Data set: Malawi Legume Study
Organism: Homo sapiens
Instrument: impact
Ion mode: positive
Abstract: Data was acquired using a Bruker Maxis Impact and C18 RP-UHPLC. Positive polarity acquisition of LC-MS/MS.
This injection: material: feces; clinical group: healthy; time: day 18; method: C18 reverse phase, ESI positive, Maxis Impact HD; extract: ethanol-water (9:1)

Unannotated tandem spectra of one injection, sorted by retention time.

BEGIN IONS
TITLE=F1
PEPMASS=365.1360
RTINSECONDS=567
365.138 100
363.220 9
363.180 21
347.297 7
318.206 5
306.175 5
296.114 6
252.983 8
236.982 5
226.951 29
191.025 7
187.128 5
184.891 6
166.050 5
164.042 5
158.965 21
90.975 22
82.940 8
80.947 5
END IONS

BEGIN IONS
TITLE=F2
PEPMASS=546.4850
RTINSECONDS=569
546.490 100
544.513 15
544.320 20
543.352 20
531.526 24
517.936 14
507.010 17
489.331 15
477.349 24
475.224 19
467.413 13
429.194 14
424.354 14
411.258 13
361.238 20
311.123 17
298.347 37
284.286 20
264.263 14
218.843 20
199.140 18
199.004 24
135.117 17
113.061 14
END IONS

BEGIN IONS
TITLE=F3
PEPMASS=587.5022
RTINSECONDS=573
587.508 100
585.728 15
585.406 14
585.065 17
584.864 22
584.737 36
584.400 52
584.307 16
584.059 50
526.303 16
473.227 11
452.227 16
437.838 14
355.051 15
333.267 14
331.258 17
312.139 20
285.129 13
280.953 13
278.044 12
277.098 10
272.070 13
263.960 11
241.808 11
185.118 11
145.098 11
90.975 10
80.947 11
END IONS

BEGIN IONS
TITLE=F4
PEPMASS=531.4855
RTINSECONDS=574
531.482 100
529.408 3
525.614 3
485.899 6
485.165 4
460.955 3
443.264 3
399.296 3
396.836 3
363.912 5
362.924 6
362.418 5
348.894 3
325.060 3
315.963 5
312.800 5
302.822 3
295.903 3
285.817 4
282.276 3
269.070 3
226.947 19
226.923 5
184.884 3
170.035 5
90.972 5
87.977 5
82.947 6
END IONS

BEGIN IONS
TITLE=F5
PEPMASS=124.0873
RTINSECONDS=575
124.086 100
83.061 1
END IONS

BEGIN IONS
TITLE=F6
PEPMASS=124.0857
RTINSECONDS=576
124.087 100
107.059 1
84.043 1
83.060 3
END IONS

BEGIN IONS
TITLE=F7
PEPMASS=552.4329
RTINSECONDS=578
552.434 11
550.849 2
550.711 2
550.631 100
550.463 2
549.425 2
538.528 2
460.368 4
299.356 3
298.995 2
298.348 8
296.334 2
277.176 2
216.923 3
213.159 2
193.101 3
182.113 2
175.149 5
171.116 2
160.123 1
157.163 2
145.106 3
137.140 1
123.111 2
121.104 1
114.074 2
90.976 2
83.088 2
END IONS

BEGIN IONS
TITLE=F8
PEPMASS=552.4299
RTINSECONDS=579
552.435 5
550.630 100
550.538 4
548.568 1
528.980 2
461.370 1
460.367 7
439.486 1
403.878 1
386.949 1
365.133 1
348.283 1
332.317 1
299.354 3
298.351 7
251.124 1
250.129 1
237.164 1
216.923 5
204.180 1
179.109 1
175.150 2
147.117 1
146.108 1
145.912 2
145.108 1
133.097 1
90.975 2
END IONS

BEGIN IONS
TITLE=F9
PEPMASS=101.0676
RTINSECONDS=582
101.071 100
84.090 3
83.085 2
END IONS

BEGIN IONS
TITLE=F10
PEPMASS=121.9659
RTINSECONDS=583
122.214 6
122.098 61
121.966 100
120.969 7
END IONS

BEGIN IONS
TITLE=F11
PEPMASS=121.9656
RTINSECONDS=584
121.966 100
106.060 11
END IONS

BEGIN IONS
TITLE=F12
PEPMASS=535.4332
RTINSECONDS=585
535.430 4
533.385 2
521.525 8
521.447 1
520.511 59
520.442 2
503.506 2
502.491 6
491.502 2
490.511 2
470.370 1
467.041 2
365.194 1
283.282 3
282.277 14
266.278 2
265.269 8
264.269 100
264.228 2
263.912 2
256.261 2
252.269 13
236.235 3
157.010 2
135.117 3
123.122 1
121.099 1
81.029 1
END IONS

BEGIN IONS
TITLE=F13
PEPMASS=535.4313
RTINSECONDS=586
533.340 1
532.372 1
521.513 7
520.509 45
502.495 4
490.493 2
283.287 2
282.278 10
282.241 1
266.270 1
265.274 14
264.269 100
264.201 1
256.269 3
253.269 2
252.267 8
247.242 1
236.236 2
120.858 1
81.070 1
END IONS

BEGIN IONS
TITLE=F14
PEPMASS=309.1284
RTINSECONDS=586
307.166 85
307.123 51
291.153 49
270.282 67
268.964 79
267.139 44
244.962 49
174.013 44
171.066 79
159.964 46
90.976 100
END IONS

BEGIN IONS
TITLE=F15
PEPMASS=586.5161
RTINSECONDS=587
586.520 100
584.571 9
584.395 9
583.891 7
583.408 13
583.332 7
582.858 9
566.551 9
543.305 10
542.948 7
461.176 7
420.873 11
419.142 7
372.973 8
349.219 9
327.326 7
317.873 7
295.135 8
285.205 6
282.275 6
280.305 11
250.123 7
239.078 10
225.039 9
216.918 11
193.025 8
165.929 6
80.948 11
END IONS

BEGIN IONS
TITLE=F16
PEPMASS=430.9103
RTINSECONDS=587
429.372 10
429.287 20
429.211 7
428.740 6
428.303 7
384.903 6
371.000 7
362.889 7
361.150 8
316.961 5
315.969 6
313.094 7
295.151 5
291.162 7
275.203 8
252.879 5
231.765 6
227.958 9
226.952 100
226.917 5
179.108 6
170.964 5
158.962 34
135.007 8
132.987 6
112.078 7
104.003 7
90.977 28
END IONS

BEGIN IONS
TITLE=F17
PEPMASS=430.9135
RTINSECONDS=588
429.326 7
429.280 31
428.227 4
414.308 4
362.183 6
305.968 5
295.092 4
283.108 5
279.150 6
275.053 5
271.113 6
265.960 4
226.951 100
219.140 4
216.924 8
196.010 4
193.046 6
192.109 6
192.024 6
190.017 5
183.071 6
177.090 6
165.092 7
158.964 47
126.916 6
111.027 6
90.976 17
80.945 5
END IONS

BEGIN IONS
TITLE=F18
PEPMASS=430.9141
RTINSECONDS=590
429.385 8
429.354 6
429.282 49
389.229 5
369.125 5
365.037 5
363.004 5
362.919 7
345.233 4
313.194 4
295.162 6
294.939 6
270.962 5
269.074 5
252.877 5
226.954 100
226.920 8
206.886 4
195.109 7
191.012 4
190.020 5
184.891 5
178.115 5
175.015 5
167.087 5
158.960 18
150.064 9
90.976 23
END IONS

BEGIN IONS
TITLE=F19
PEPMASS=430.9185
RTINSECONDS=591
429.330 19
429.279 22
428.253 3
397.239 3
384.279 5
365.135 4
362.930 7
362.903 3
361.159 5
347.950 4
298.127 3
294.936 4
269.906 3
260.998 4
227.952 8
227.130 7
227.026 4
226.952 100
222.881 4
181.013 4
177.094 5
164.065 4
163.000 6
161.024 5
159.967 5
158.963 10
144.987 6
90.977 39
END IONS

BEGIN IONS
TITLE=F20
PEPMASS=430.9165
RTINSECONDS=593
429.385 7
429.337 12
429.277 34
429.022 5
428.302 20
428.258 5
390.940 4
387.244 3
383.364 4
380.972 3
373.135 4
362.924 11
296.883 5
295.090 5
265.105 4
252.871 4
249.043 3
229.781 3
226.951 100
222.985 4
215.144 4
205.119 5
173.079 5
165.080 6
158.967 10
120.047 4
90.977 29
87.973 6
END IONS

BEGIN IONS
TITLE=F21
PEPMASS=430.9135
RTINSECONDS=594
429.380 13
429.316 13
429.285 18
429.124 4
428.289 7
423.983 4
363.012 6
340.978 4
304.979 4
304.354 5
298.967 5
296.864 4
296.123 4
295.893 4
241.045 4
240.933 5
235.097 5
228.950 5
226.951 100
226.883 6
208.893 5
198.944 6
172.011 4
165.090 4
158.963 36
148.008 4
123.114 5
90.975 15
END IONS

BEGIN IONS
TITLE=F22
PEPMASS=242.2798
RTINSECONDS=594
196.046 59
186.053 71
174.065 62
172.978 56
167.080 56
163.128 100
132.067 65
107.966 76
90.975 79
86.102 71
85.101 56
END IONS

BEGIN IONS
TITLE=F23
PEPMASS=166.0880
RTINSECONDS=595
150.070 5
149.076 3
135.090 3
125.105 3
125.089 7
125.073 5
124.087 100
121.974 3
120.082 3
108.040 3
107.056 2
86.094 3
81.046 4
END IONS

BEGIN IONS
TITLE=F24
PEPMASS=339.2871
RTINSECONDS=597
337.226 4
337.160 6
337.107 100
337.057 10
337.027 5
277.173 4
273.102 4
266.253 6
239.007 4
223.048 5
209.074 5
202.864 4
190.023 4
169.018 4
123.041 5
END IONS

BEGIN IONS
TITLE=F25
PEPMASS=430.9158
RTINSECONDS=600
429.374 14
429.323 19
429.288 14
428.348 9
428.300 13
362.922 6
354.341 6
323.321 9
316.950 8
316.176 6
307.128 8
265.985 12
265.104 6
260.996 8
258.014 6
241.139 10
231.099 8
229.145 9
226.951 100
191.017 6
187.113 6
169.041 8
167.123 12
158.964 29
139.070 7
132.987 13
90.977 39
87.977 15
END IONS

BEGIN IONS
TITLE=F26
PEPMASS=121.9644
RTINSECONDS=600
122.098 14
122.077 13
121.964 100
121.075 6
END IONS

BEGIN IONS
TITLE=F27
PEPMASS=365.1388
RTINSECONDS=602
363.267 32
363.217 19
363.180 18
363.139 18
361.977 18
296.854 19
252.890 36
241.133 31
241.093 22
236.994 20
235.053 19
231.090 31
226.951 73
223.083 21
217.078 31
197.084 26
183.062 25
163.000 36
158.964 95
146.983 23
140.062 36
137.060 36
134.038 36
124.034 33
90.977 100
END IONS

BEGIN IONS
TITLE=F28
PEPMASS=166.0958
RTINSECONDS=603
166.098 89
148.088 7
125.081 9
124.923 4
124.113 3
124.087 100
123.080 2
123.039 4
107.060 4
83.064 3
END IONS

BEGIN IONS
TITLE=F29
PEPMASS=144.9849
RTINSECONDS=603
144.982 30
131.961 11
123.963 3
122.969 3
121.965 100
117.979 1
104.045 1
85.039 1
END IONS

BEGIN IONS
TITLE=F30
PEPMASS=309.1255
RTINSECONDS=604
307.192 38
307.159 44
263.954 39
240.966 31
224.087 39
193.083 52
174.012 28
172.977 100
157.967 55
90.976 75
82.948 48
END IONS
